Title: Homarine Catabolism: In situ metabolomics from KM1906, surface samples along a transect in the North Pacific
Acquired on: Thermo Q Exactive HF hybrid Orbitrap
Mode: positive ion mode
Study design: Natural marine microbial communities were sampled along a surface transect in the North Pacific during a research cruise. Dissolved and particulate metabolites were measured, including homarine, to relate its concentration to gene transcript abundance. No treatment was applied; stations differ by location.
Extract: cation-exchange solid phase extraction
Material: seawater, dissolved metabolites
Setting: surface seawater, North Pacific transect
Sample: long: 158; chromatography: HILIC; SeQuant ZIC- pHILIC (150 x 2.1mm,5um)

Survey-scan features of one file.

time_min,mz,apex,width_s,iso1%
1.83,151.097,3.9e4,12,-
1.83,133.084,3.6e4,9,-
1.83,215.176,3.4e4,19,-
1.83,215.053,3.0e4,6,-
1.83,285.150,2.5e4,9,-
1.85,332.220,7.6e4,9,-
1.85,210.149,5.2e4,15,-
1.85,138.055,3.6e4,15,-
1.85,149.133,3.2e4,8,-
1.85,262.144,2.9e4,8,-
1.85,158.097,2.9e4,32,-
1.85,476.307,2.7e4,8,-
1.87,229.191,7.3e4,6,-
1.87,159.113,5.4e4,6,-
1.87,156.081,4.4e4,8,-
1.87,226.200,4.3e4,16,-
1.87,223.154,4.3e4,7,-
1.87,324.167,4.2e4,10,-
1.87,166.123,3.8e4,18,-
1.87,67.042,3.7e4,27,-
1.87,224.128,3.6e4,7,-
1.87,196.134,3.5e4,11,-
1.87,208.133,3.4e4,26,-
1.87,93.045,3.3e4,97,-
1.87,183.525,3.2e4,7,-
1.87,207.138,3.1e4,6,-
1.87,184.818,3.0e4,7,-
1.87,276.182,2.8e4,10,-
1.87,288.181,2.5e4,4,-
1.88,140.107,8.2e4,34,-
1.88,172.076,8.2e4,8,-
1.88,302.185,5.4e4,13,-
1.88,327.202,4.8e4,7,-
1.88,84.058,3.6e4,58,-
1.88,314.181,3.5e4,7,-
1.88,262.202,3.2e4,8,-
1.88,284.175,2.9e4,9,-
1.88,304.248,2.8e4,19,-
1.88,293.150,2.4e4,6,-
1.88,151.076,2.2e4,8,-
1.88,256.059,2.1e4,12,-
1.90,348.249,6.2e4,9,-
1.90,127.076,5.6e4,24,-
1.90,122.060,5.1e4,10,-
1.90,228.160,4.5e4,29,-
1.90,301.176,3.3e4,14,-
1.90,474.895,3.2e4,19,-
1.90,207.018,2.0e4,14,-
1.91,133.086,7.7e4,6,-
1.91,158.060,3.6e4,11,-
1.91,150.113,3.6e4,4,-
1.91,240.066,3.4e4,4,-
1.91,210.113,2.9e4,5,-
1.91,168.946,2.4e4,10,-
1.91,318.180,2.1e4,9,-
1.93,236.074,3.5e4,14,-
1.93,202.086,3.2e4,11,-
1.93,182.060,3.1e4,7,-
1.93,103.076,2.7e4,8,-
1.93,137.108,2.5e4,16,-
1.94,125.060,8.8e4,7,-
1.94,154.086,8.4e4,13,-
1.94,152.107,6.3e4,18,-
1.94,229.155,3.2e4,7,-
1.94,71.050,2.5e4,11,-
1.94,207.113,2.0e4,9,-
1.96,121.029,7.5e4,7,-
1.96,144.081,5.4e4,15,-
1.96,105.045,3.7e4,16,-
1.96,199.144,2.9e4,18,-
1.96,680.481,2.7e4,17,-
1.96,131.086,2.6e4,9,-
1.96,243.207,2.4e4,16,-
1.97,130.065,8.7e4,9,-
1.97,121.086,7.4e4,6,-
1.97,107.061,4.7e4,13,-
1.97,270.155,2.9e4,6,-
1.97,151.097,1.8e4,7,-
1.99,225.110,5.9e4,8,-
1.99,198.055,4.4e4,9,-
1.99,69.045,4.2e4,6,-
1.99,161.117,3.9e4,10,-
1.99,224.186,3.7e4,7,-
1.99,111.067,3.2e4,10,-
1.99,113.060,2.8e4,9,-
1.99,112.051,2.7e4,21,-
1.99,148.112,2.7e4,57,-
1.99,107.967,2.7e4,13,-
1.99,85.052,2.6e4,14,-
1.99,137.058,2.5e4,8,-
1.99,209.139,2.4e4,4,-
1.99,296.171,2.4e4,6,-
1.99,207.092,2.3e4,12,-
1.99,126.055,2.2e4,8,-
1.99,209.154,2.2e4,6,-
1.99,174.092,2.0e4,10,-
2.01,85.065,8.8e4,6,-
2.01,141.114,7.7e4,17,-
2.01,149.096,6.9e4,11,-
2.01,168.066,4.5e4,7,-
2.01,354.099,3.4e4,49,-
2.01,186.197,3.3e4,38,-
2.01,213.149,2.5e4,8,-
2.01,223.154,2.5e4,5,-
2.01,174.055,2.5e4,6,-
2.01,428.276,2.1e4,5,-
2.01,124.112,2.1e4,7,-
2.01,87.045,2.0e4,4,-
2.01,123.097,1.9e4,4,-
2.01,131.163,1.8e4,11,-
2.02,121.102,6.9e4,31,-
2.02,192.066,3.6e4,5,-
2.02,150.085,3.1e4,6,-
2.02,106.066,3.0e4,18,-
2.02,84.058,2.3e4,12,-
2.02,120.081,2.0e4,11,-
2.02,285.181,2.0e4,9,-
2.04,220.155,7.5e4,8,-
2.04,111.045,6.3e4,6,-
2.04,142.086,6.1e4,24,-
2.04,196.076,5.3e4,12,-
2.04,214.180,4.4e4,21,-
2.04,211.087,3.8e4,21,-
2.04,155.070,2.6e4,12,-
2.04,84.081,2.6e4,76,-
2.04,205.097,2.3e4,8,-
2.05,369.135,5.6e4,31,-
2.05,343.296,5.1e4,29,-
2.05,288.113,3.3e4,13,-
2.05,138.085,2.7e4,9,-
2.05,197.117,2.2e4,8,-
2.05,88.051,2.0e4,6,-
2.05,709.516,1.9e4,12,-
2.07,296.141,5.0e4,13,-
2.07,251.137,3.3e4,4,-
2.07,139.988,2.8e4,27,-
2.07,453.344,2.7e4,7,-
2.07,316.165,2.5e4,7,-
2.07,196.087,2.5e4,6,-
2.07,314.148,2.3e4,10,-
2.08,157.084,4.2e4,5,-
2.08,191.092,3.3e4,6,-
2.08,388.212,1.9e4,6,-
2.10,466.982,4.8e4,8,-
2.10,127.039,4.6e4,6,-
2.10,312.041,2.8e4,21,-
2.10,68.050,2.1e4,15,-
2.11,115.089,6.2e4,6,-
2.11,344.207,5.0e4,8,-
2.11,160.133,4.5e4,27,-
2.11,182.139,4.0e4,5,-
2.11,234.185,3.9e4,31,-
2.11,133.105,3.8e4,36,-
2.11,145.076,3.1e4,12,-
2.11,215.139,2.6e4,21,-
2.11,183.056,2.5e4,7,-
2.11,353.936,2.5e4,19,-
2.11,72.045,1.9e4,6,-
2.13,490.058,8.3e4,8,-
2.13,143.118,8.3e4,7,-
2.13,513.134,7.6e4,8,27
2.13,157.076,7.1e4,13,-
2.13,274.213,6.7e4,8,-
2.13,189.114,6.1e4,32,-
2.13,240.181,5.8e4,5,-
2.13,183.113,5.3e4,14,-
2.13,239.984,4.0e4,8,-
2.13,177.112,3.5e4,8,-
2.13,181.134,3.2e4,11,-
2.13,226.053,3.0e4,17,-
2.13,244.064,3.0e4,4,-
2.13,191.082,2.6e4,6,-
2.13,218.175,2.3e4,6,-
2.13,135.081,2.2e4,5,-
2.13,201.160,2.1e4,6,-
2.13,226.108,2.0e4,6,-
2.13,196.134,1.9e4,9,-
2.13,213.113,1.7e4,8,-
2.14,435.089,7.5e4,4,-
2.14,218.048,5.9e4,4,-
2.14,452.116,5.4e4,4,-
2.14,237.987,4.8e4,8,-
2.14,165.102,4.1e4,10,-
2.14,235.075,4.1e4,4,-
2.14,312.229,4.1e4,12,-
2.14,140.071,3.9e4,13,-
2.14,185.129,3.8e4,20,-
2.14,457.072,3.5e4,5,-
2.14,462.027,2.9e4,6,-
2.14,468.077,2.8e4,4,-
2.14,75.094,2.6e4,22,-
2.14,358.234,2.0e4,12,-
2.14,475.298,1.9e4,6,-
2.16,181.076,5.6e4,11,-
2.16,264.115,4.6e4,5,-
2.16,275.233,4.1e4,6,-
2.16,440.045,3.9e4,5,-
2.16,445.001,3.4e4,6,-
2.16,129.091,3.3e4,24,-
2.16,127.112,2.1e4,5,-
2.16,86.084,2.0e4,8,-
2.16,229.155,1.9e4,6,-
2.17,136.100,5.9e4,7,-
2.17,129.103,4.4e4,36,-
2.17,240.123,3.3e4,8,-
2.19,181.026,5.8e4,5,-
2.19,142.061,4.2e4,5,-
2.19,245.223,4.2e4,7,-
2.19,133.076,3.0e4,4,-
2.19,213.149,2.9e4,4,-
2.19,463.230,2.0e4,6,-
2.21,161.071,7.1e4,8,-
2.21,159.113,4.0e4,8,-
2.21,244.264,2.6e4,21,-
2.22,138.055,9.3e4,7,-
2.22,137.071,9.2e4,6,-
2.22,251.082,8.9e4,5,-
2.22,241.155,8.8e4,43,-
2.22,246.170,7.3e4,7,-
2.22,137.096,6.7e4,5,-
2.22,173.117,5.4e4,12,-
2.22,225.135,4.7e4,7,-
2.22,167.082,4.3e4,8,-
2.22,216.102,4.3e4,6,-
2.22,124.112,3.9e4,12,-
2.22,177.066,3.7e4,6,-
2.22,255.076,3.5e4,38,-
2.22,262.144,3.0e4,22,-
2.22,184.038,2.4e4,48,-
2.24,183.102,9.1e4,6,-
2.24,213.066,9.1e4,6,-
2.24,139.087,9.1e4,7,-
2.24,208.097,8.7e4,5,-
2.24,230.140,8.4e4,87,-
2.24,150.085,8.3e4,5,-
2.24,172.039,7.9e4,5,-
2.24,141.091,7.6e4,5,-
2.24,198.113,7.6e4,9,-
2.24,264.181,7.4e4,6,-
2.24,204.123,7.3e4,5,-
2.24,184.097,7.2e4,11,-
2.24,249.124,7.1e4,5,-
2.24,195.113,6.9e4,8,-
2.24,213.124,6.2e4,5,-
2.24,254.046,5.9e4,6,-
2.24,222.113,5.9e4,7,-
2.24,116.071,5.7e4,26,-
2.24,237.124,5.5e4,7,-
2.24,181.097,5.4e4,10,-
2.24,196.097,5.4e4,6,-
2.24,141.102,5.3e4,5,-
2.24,346.175,5.2e4,9,-
2.24,236.092,5.2e4,3,-
2.24,225.124,5.2e4,10,-
2.24,421.093,4.9e4,4,-
2.24,127.087,4.8e4,12,-
2.24,169.097,4.7e4,7,-
2.24,209.129,4.5e4,7,-
2.24,182.082,4.4e4,6,-
2.24,212.128,4.3e4,7,-
2.24,210.113,4.2e4,7,-
2.24,192.102,4.2e4,7,-
2.24,167.045,4.2e4,7,-
2.24,223.108,4.2e4,6,-
2.24,306.182,4.1e4,4,-
2.24,201.112,4.1e4,9,-
2.24,165.091,3.9e4,6,-
2.24,128.071,3.9e4,12,-
2.24,216.123,3.8e4,15,-
2.24,178.086,3.7e4,8,-
2.24,265.061,3.7e4,4,-
2.24,244.155,3.6e4,14,-
2.24,191.045,3.5e4,6,-
2.24,207.113,3.5e4,9,-
2.24,313.176,3.4e4,21,-
2.24,136.040,3.2e4,7,-
2.24,195.088,3.2e4,36,-
2.24,250.108,3.0e4,9,-
2.24,71.069,3.0e4,33,-
2.24,109.077,3.0e4,55,-
2.24,254.139,2.9e4,5,-
2.24,84.058,2.8e4,10,-
2.24,170.081,2.6e4,4,-
2.24,170.071,2.5e4,31,-
2.25,248.164,9.2e4,6,-
2.25,230.248,8.9e4,15,-
2.25,211.108,8.6e4,5,-
2.25,82.066,8.5e4,12,-
2.25,256.166,6.4e4,6,-
2.25,230.970,6.3e4,7,-
2.25,215.045,5.7e4,5,-
2.25,157.086,5.6e4,6,-
2.25,271.997,5.3e4,8,-
2.25,180.066,5.1e4,4,-
2.25,228.123,5.1e4,9,-
2.25,83.050,4.7e4,8,-
2.25,111.044,4.0e4,7,-
2.25,329.280,3.7e4,43,-
2.25,157.097,3.5e4,66,-
2.25,166.050,3.5e4,36,-
2.25,193.134,3.4e4,26,-
2.25,155.082,3.3e4,14,-
2.25,245.150,3.1e4,5,-
2.25,153.066,2.9e4,6,-
2.25,160.097,2.9e4,10,-
2.25,236.128,2.7e4,9,-
2.25,213.160,2.1e4,7,-
2.27,173.129,6.6e4,10,-
2.27,202.144,5.1e4,6,-
2.27,315.158,4.4e4,5,-
2.27,68.050,2.6e4,42,-
2.27,272.952,2.2e4,14,-
2.29,315.301,7.4e4,14,-
2.29,88.096,2.5e4,57,-
2.29,138.085,2.2e4,7,-
2.30,189.066,7.4e4,12,-
2.30,280.176,4.8e4,7,-
2.32,141.114,9.0e4,17,-
2.32,328.164,3.2e4,10,-
2.32,97.992,3.2e4,29,-
2.32,199.050,3.1e4,54,-
2.32,140.144,2.7e4,97,-
2.32,173.081,2.4e4,6,-
2.33,86.084,2.1e4,54,-
2.33,156.991,2.0e4,15,-
2.33,186.149,1.9e4,27,-
2.35,153.077,1.5e4,4,-
2.37,139.018,6.0e4,35,-
2.37,166.975,2.2e4,14,-
2.37,115.087,2.0e4,6,-
2.37,108.045,1.8e4,8,-
2.37,178.123,1.8e4,18,-
2.37,136.062,1.7e4,18,-
2.38,99.092,5.6e4,57,-
2.38,278.903,3.6e4,28,-
2.38,71.050,2.1e4,11,-
2.38,244.264,1.8e4,11,-
2.38,243.207,1.8e4,10,-
2.38,382.877,1.7e4,21,-
2.38,230.175,1.6e4,9,-
2.40,111.056,8.1e4,19,-
2.40,158.081,4.3e4,31,-
2.40,94.029,3.9e4,16,-
2.40,263.042,1.9e4,12,-
2.40,77.039,1.9e4,11,-
2.40,230.085,1.8e4,8,-
2.40,148.039,1.8e4,42,-
2.40,399.110,1.8e4,12,-
2.40,116.053,1.7e4,12,-
2.41,243.055,4.1e4,57,-
2.41,123.041,2.3e4,32,-
2.41,78.956,2.0e4,14,-
2.41,356.280,1.8e4,55,-
2.41,124.040,1.8e4,11,-
2.41,198.066,1.7e4,20,-
2.41,158.097,1.6e4,24,-
2.43,300.885,1.7e4,16,-
2.45,72.045,3.4e4,15,-
2.45,79.022,2.2e4,19,-
2.45,183.030,1.8e4,4,-
2.45,186.953,1.6e4,8,-
2.46,256.059,2.6e4,38,-
2.46,144.077,1.6e4,9,-
2.48,356.881,2.0e4,19,-
2.48,186.066,1.6e4,8,-
2.49,208.181,2.3e4,67,-
2.49,552.871,2.0e4,12,-
2.49,150.027,2.0e4,34,-
2.49,185.092,1.6e4,8,-
2.49,90.111,1.6e4,22,-
2.49,425.267,1.6e4,10,-
2.51,123.027,3.0e4,28,-
2.51,159.031,2.2e4,141,-
2.53,147.063,5.1e4,13,-
2.53,126.066,2.7e4,109,-
2.53,358.235,2.2e4,65,-
2.53,319.055,1.9e4,5,-
2.53,223.108,1.6e4,7,-
2.53,204.123,1.6e4,4,-
2.54,121.966,4.0e4,35,-
2.54,411.990,3.2e4,41,-
2.54,193.102,2.9e4,14,-
2.54,178.986,2.3e4,31,-
2.54,208.155,2.3e4,32,-
2.54,240.919,2.2e4,20,-
2.54,187.127,2.2e4,183,-
2.54,84.045,1.9e4,18,-
2.54,173.081,1.7e4,6,-
2.54,215.053,1.6e4,10,-
2.56,130.967,8.9e4,82,-
2.56,148.035,2.1e4,24,-
2.56,234.912,1.6e4,16,-
2.57,105.954,5.1e4,37,-
2.57,162.033,3.5e4,15,-
2.59,194.887,3.1e4,31,-
2.59,218.937,2.9e4,58,-
2.59,230.085,2.2e4,48,-
2.59,127.075,1.7e4,74,-
2.59,157.086,1.5e4,6,-
2.60,234.918,7.7e4,25,-
